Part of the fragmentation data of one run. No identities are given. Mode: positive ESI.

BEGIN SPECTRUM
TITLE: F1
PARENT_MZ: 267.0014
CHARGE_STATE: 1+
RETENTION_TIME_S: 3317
M/Z	Intensity %
179.1422	3
223.9784	28
224.9793	100
248.9848	4
249.9862	3
END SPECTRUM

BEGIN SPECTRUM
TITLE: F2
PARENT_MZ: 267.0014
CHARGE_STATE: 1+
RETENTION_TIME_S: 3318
M/Z	Intensity %
119.1034	10
123.0986	31
135.0714	3
139.1491	5
163.1219	5
169.1095	19
177.1038	10
189.1722	14
197.0275	9
206.2053	15
207.1085	5
209.1147	4
210.2575	5
211.2684	42
224.2148	4
225.1322	5
235.7640	15
239.0358	14
249.2912	100
256.0366	15
END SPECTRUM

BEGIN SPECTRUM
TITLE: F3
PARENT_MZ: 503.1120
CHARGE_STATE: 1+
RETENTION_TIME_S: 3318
M/Z	Intensity %
147.0661	17
149.0453	100
167.0559	18
221.0850	25
239.0956	9
281.0518	80
299.0625	75
326.9667	23
341.0187	20
344.9774	47
359.0294	20
415.0378	54
END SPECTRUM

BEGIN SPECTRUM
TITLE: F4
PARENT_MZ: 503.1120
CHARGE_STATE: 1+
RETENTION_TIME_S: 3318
M/Z	Intensity %
221.0975	16
281.0803	100
299.0494	35
341.0592	15
359.0294	5
415.1027	49
END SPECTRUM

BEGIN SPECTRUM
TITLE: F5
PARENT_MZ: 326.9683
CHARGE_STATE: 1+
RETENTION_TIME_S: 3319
M/Z	Intensity %
296.9150	1
311.9414	1
326.9662	100
END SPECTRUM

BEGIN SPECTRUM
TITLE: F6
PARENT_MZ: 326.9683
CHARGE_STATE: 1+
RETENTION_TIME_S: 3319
M/Z	Intensity %
79.0280	6
98.9528	6
111.0075	3
133.0673	17
135.1133	4
153.0572	4
175.0305	20
179.1224	6
205.1058	4
222.1513	4
225.0744	3
251.0126	100
253.1792	4
263.1870	5
265.0257	3
266.1548	6
266.9638	33
272.2214	5
281.3037	8
285.1969	5
289.8639	5
291.2562	5
298.9696	4
308.3104	10
309.2899	40
END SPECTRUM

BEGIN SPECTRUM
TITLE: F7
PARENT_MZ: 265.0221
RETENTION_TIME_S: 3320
M/Z	Intensity %
109.1194	5
121.0939	6
132.1385	45
133.1516	58
134.1124	4
137.1335	6
161.0948	4
163.1836	16
181.1710	14
197.8159	7
205.0559	9
206.2111	35
207.1757	19
219.2039	14
222.0350	15
223.0658	4
237.1856	10
247.3124	100
253.0505	3
255.1173	16
END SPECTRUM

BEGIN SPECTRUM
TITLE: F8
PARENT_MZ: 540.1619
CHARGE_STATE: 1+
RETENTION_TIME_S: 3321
M/Z	Intensity %
147.0661	9
149.0451	63
150.0440	19
151.0417	44
167.0557	10
169.0519	8
221.0844	7
222.0840	6
223.0795	14
225.0597	9
241.0931	7
281.0514	26
282.0522	27
283.0487	100
284.0494	28
285.0456	42
299.0620	26
300.0628	25
301.0592	95
302.0598	31
303.0570	34
328.9632	9
329.9637	6
343.0153	11
344.0168	6
345.0141	12
346.9738	18
347.9746	12
348.9722	20
361.0270	13
362.0277	7
363.0246	14
417.0345	28
418.0352	27
419.0331	79
507.1033	6
END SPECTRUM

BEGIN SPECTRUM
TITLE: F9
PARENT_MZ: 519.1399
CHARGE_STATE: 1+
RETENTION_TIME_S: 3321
M/Z	Intensity %
147.0661	10
149.0451	73
167.0556	15
221.0843	16
223.0644	7
225.0430	5
239.0961	5
281.0516	100
299.0622	87
326.9671	15
341.0186	10
344.9766	34
359.0297	15
415.0375	26
END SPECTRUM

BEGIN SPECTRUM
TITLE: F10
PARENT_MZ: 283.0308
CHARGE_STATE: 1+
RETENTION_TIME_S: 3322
M/Z	Intensity %
252.9997	8
266.0202	76
267.0172	100
267.9978	13
268.9959	13
END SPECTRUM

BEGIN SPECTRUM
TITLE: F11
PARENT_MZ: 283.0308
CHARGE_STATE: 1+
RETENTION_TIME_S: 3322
M/Z	Intensity %
114.9841	6
127.0963	15
133.0779	11
141.0811	17
142.9566	6
153.0979	4
169.1214	3
177.1210	21
199.1129	6
214.2492	8
222.1204	11
225.1554	4
247.2590	40
255.2005	3
265.1955	100
267.0973	11
267.9087	13
269.1622	8
END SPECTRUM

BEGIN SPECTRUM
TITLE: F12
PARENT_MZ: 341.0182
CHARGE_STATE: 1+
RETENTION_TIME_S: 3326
M/Z	Intensity %
95.0853	2
150.9557	1
279.9462	1
311.8595	1
324.9867	25
326.9658	1
341.0181	100
END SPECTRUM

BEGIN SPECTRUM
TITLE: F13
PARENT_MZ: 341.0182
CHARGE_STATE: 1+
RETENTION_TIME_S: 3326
M/Z	Intensity %
73.1053	6
83.1093	4
97.0757	3
103.1132	4
109.0991	5
123.1006	4
125.1605	4
159.1222	7
164.0983	4
193.1102	8
199.0985	6
234.9400	4
247.3043	4
256.8603	13
265.3247	7
271.3022	4
281.2162	9
283.1755	5
285.3219	14
296.2862	4
297.2607	5
298.3537	12
299.1678	6
311.1611	8
322.6792	13
323.4018	39
325.1313	92
326.0883	100
END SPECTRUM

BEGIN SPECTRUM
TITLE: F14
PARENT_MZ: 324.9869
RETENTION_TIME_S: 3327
M/Z	Intensity %
223.9830	1
264.9862	2
265.0067	1
265.9890	2
309.9612	1
324.9868	100
END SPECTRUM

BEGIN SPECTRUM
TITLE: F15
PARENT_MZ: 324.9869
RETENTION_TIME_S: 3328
M/Z	Intensity %
97.1214	3
139.1766	3
163.0252	4
179.0782	4
181.0414	4
183.1814	6
212.1814	3
227.0886	3
252.2746	3
264.2356	10
265.1806	25
267.3279	14
271.2699	4
278.2729	4
281.2935	5
293.3156	5
306.2666	9
307.2418	100
308.3785	8
END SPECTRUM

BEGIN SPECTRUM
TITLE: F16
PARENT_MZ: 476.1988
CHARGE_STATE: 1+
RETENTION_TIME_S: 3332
M/Z	Intensity %
95.0859	3
123.1168	4
147.0658	13
149.0450	85
167.0556	14
207.0327	19
209.0114	5
221.0847	91
225.0433	100
239.0954	34
281.0515	42
285.0113	4
295.1031	14
299.0622	41
369.1229	5
END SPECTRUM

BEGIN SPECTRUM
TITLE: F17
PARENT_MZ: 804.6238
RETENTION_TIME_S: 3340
M/Z	Intensity %
183.9971	8
605.6815	28
619.6996	58
621.6258	15
663.7029	15
745.5897	79
746.7218	100
786.9257	4
END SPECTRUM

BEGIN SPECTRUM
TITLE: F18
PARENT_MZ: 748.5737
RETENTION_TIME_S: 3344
M/Z	Intensity %
183.9566	100
184.9508	24
185.9653	5
364.2590	12
385.2806	7
606.6636	6
607.6519	4
623.5768	3
624.6072	10
703.6877	3
704.5508	33
705.5324	25
730.6460	4
END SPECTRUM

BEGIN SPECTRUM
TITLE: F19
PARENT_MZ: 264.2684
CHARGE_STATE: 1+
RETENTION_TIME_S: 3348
M/Z	Intensity %
132.1203	100
133.1422	83
135.0872	5
146.1573	4
147.0713	4
151.1648	5
222.1759	13
235.2608	7
246.2771	22
END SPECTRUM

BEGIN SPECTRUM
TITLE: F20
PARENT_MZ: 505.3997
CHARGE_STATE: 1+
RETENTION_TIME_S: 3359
M/Z	Intensity %
123.1263	4
125.0770	3
149.0782	4
155.0091	3
184.0471	4
221.0049	5
225.0817	4
234.0525	4
237.2892	6
257.1893	4
264.1746	11
265.3066	14
266.2332	6
267.3355	9
279.2698	7
281.0918	14
283.0528	13
297.3256	4
301.1007	7
309.3794	3
351.3611	5
377.4297	5
405.5001	4
417.1816	14
427.3596	6
445.3713	8
446.4867	4
447.4442	8
449.7189	4
460.5364	5
461.5446	5
477.7400	4
486.5459	5
487.5771	100
488.4255	17
497.3991	11
END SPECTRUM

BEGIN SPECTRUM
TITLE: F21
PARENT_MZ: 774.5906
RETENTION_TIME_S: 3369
M/Z	Intensity %
184.0016	100
184.9947	21
185.9977	4
390.3695	5
632.6948	8
633.7161	4
649.6401	4
650.7183	8
729.6807	3
730.5948	40
731.5963	21
END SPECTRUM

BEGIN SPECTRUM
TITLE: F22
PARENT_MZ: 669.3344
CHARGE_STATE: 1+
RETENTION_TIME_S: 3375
M/Z	Intensity %
277.3010	9
295.2512	100
340.0158	34
651.2770	10
652.2933	85
END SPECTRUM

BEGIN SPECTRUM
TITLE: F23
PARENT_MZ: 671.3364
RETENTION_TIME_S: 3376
M/Z	Intensity %
277.3217	11
279.3134	6
295.2828	77
296.2792	30
297.2861	37
340.0671	14
341.0769	8
342.0546	23
652.7335	11
653.6978	28
654.4067	100
END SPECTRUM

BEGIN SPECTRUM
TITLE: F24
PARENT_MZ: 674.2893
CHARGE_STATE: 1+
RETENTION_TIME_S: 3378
M/Z	Intensity %
281.2920	5
311.2576	26
336.2213	4
339.3887	3
364.3113	100
390.4205	4
655.9259	10
656.7299	31
657.6500	18
END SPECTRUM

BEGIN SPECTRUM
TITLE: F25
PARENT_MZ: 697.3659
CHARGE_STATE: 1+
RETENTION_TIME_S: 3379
M/Z	Intensity %
413.4656	3
452.4661	4
469.5179	4
524.5604	3
571.6808	4
572.5858	28
573.6498	14
577.7459	20
599.5820	100
639.6008	6
653.7768	6
654.6554	3
664.9064	3
678.7546	7
679.6730	20
680.5908	4
END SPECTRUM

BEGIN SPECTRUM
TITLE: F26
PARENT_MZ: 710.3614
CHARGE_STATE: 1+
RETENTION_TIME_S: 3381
M/Z	Intensity %
146.9819	100
184.0734	82
185.0772	28
186.0778	29
264.2685	27
270.1382	5
281.1138	6
292.3007	9
292.7027	6
293.3043	8
313.0007	6
367.2629	7
385.2794	7
414.3923	7
414.7671	6
563.5000	18
564.5063	20
585.4880	15
586.4875	23
588.1010	6
653.5176	10
END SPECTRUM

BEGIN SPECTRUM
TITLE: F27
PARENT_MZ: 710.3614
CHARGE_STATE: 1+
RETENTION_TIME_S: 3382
M/Z	Intensity %
183.9784	8
185.0296	5
186.0343	5
264.1365	11
324.4012	3
350.3213	11
385.3712	5
453.4218	3
484.4508	4
527.4554	4
530.6905	4
537.5081	6
563.5630	12
585.6307	100
586.5692	76
587.7327	3
647.4911	3
650.9694	4
651.7011	3
652.6273	6
653.6249	3
654.4540	5
665.7210	4
667.4909	5
674.6848	3
691.7458	17
692.6936	22
END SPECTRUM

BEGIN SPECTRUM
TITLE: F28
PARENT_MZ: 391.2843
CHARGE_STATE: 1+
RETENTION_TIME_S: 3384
M/Z	Intensity %
109.1013	3
149.0236	21
292.3004	46
293.3035	100
391.2799	69
END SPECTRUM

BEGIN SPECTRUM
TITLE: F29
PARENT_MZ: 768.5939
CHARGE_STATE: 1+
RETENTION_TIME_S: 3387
M/Z	Intensity %
184.0170	100
585.6053	5
627.6628	93
709.5480	17
END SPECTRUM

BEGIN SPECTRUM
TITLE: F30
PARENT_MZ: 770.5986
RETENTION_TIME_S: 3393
M/Z	Intensity %
184.0094	100
184.9943	22
185.9926	5
710.5738	12
711.5645	7
END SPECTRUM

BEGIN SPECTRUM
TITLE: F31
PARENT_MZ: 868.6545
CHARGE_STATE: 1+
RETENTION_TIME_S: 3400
M/Z	Intensity %
184.0432	3
683.6630	100
685.5544	12
686.5936	3
727.7763	4
737.7138	5
783.7783	4
808.5643	12
809.6180	11
810.7253	57
850.9473	3
851.7452	4
END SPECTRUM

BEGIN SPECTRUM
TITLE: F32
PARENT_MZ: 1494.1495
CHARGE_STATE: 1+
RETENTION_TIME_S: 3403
M/Z	Intensity %
734.7168	96
735.7190	75
748.7405	14
749.7404	11
760.7531	100
761.7184	85
774.7123	12
775.7539	14
917.8248	5
918.8713	5
943.8107	5
944.7838	6
1436.2805	9
END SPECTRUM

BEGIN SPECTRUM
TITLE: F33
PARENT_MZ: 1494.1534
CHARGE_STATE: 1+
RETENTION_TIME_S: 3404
M/Z	Intensity %
734.7145	88
748.7178	13
760.7244	100
774.7240	12
917.7128	6
943.7775	5
1435.2252	5
END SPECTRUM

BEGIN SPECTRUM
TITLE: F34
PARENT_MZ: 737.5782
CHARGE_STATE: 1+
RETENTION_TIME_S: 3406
M/Z	Intensity %
125.0000	7
184.0736	100
185.0773	33
186.0779	26
END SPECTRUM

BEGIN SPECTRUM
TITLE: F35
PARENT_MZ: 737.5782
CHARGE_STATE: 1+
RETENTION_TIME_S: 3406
M/Z	Intensity %
184.0017	100
184.9932	36
185.9854	30
186.9995	4
END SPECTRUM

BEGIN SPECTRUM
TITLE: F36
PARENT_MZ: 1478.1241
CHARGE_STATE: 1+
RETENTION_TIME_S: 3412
M/Z	Intensity %
718.0466	7
718.6821	100
732.6624	10
734.6957	6
744.6539	9
760.6592	73
774.6235	14
901.7609	4
943.7621	9
1419.1141	6
END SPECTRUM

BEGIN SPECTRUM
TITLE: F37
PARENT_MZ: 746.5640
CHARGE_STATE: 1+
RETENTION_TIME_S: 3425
M/Z	Intensity %
184.0454	96
184.9496	6
603.6944	10
604.7156	24
605.6802	100
END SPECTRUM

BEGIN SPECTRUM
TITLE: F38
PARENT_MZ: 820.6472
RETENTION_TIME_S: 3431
M/Z	Intensity %
184.0194	100
637.7281	4
679.6741	41
761.6735	17
762.7343	5
END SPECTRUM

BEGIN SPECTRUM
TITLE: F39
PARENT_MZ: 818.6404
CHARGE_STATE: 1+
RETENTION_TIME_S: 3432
M/Z	Intensity %
184.0226	43
552.3951	4
633.7955	19
677.6322	19
758.7891	5
759.6877	28
760.7169	100
775.7491	4
END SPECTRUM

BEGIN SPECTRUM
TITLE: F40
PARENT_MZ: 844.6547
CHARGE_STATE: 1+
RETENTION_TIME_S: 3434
M/Z	Intensity %
184.0328	20
478.4423	6
479.4695	4
504.3889	5
562.4420	5
588.4274	8
657.8994	7
658.8420	7
659.6971	73
661.6133	6
702.7779	3
703.8081	81
746.7888	7
784.9394	17
785.8027	83
786.8607	100
826.8167	12
END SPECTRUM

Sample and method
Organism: Homo sapiens
MS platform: LTQ Orbitrap Velos
Run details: treatment: icMERS-CoV infection; method: lipidomics LC-MS/MS, positive mode, HSS T3, LTQ Orbitrap Velos; time: 24 h; material: primary lung fibroblasts
Title: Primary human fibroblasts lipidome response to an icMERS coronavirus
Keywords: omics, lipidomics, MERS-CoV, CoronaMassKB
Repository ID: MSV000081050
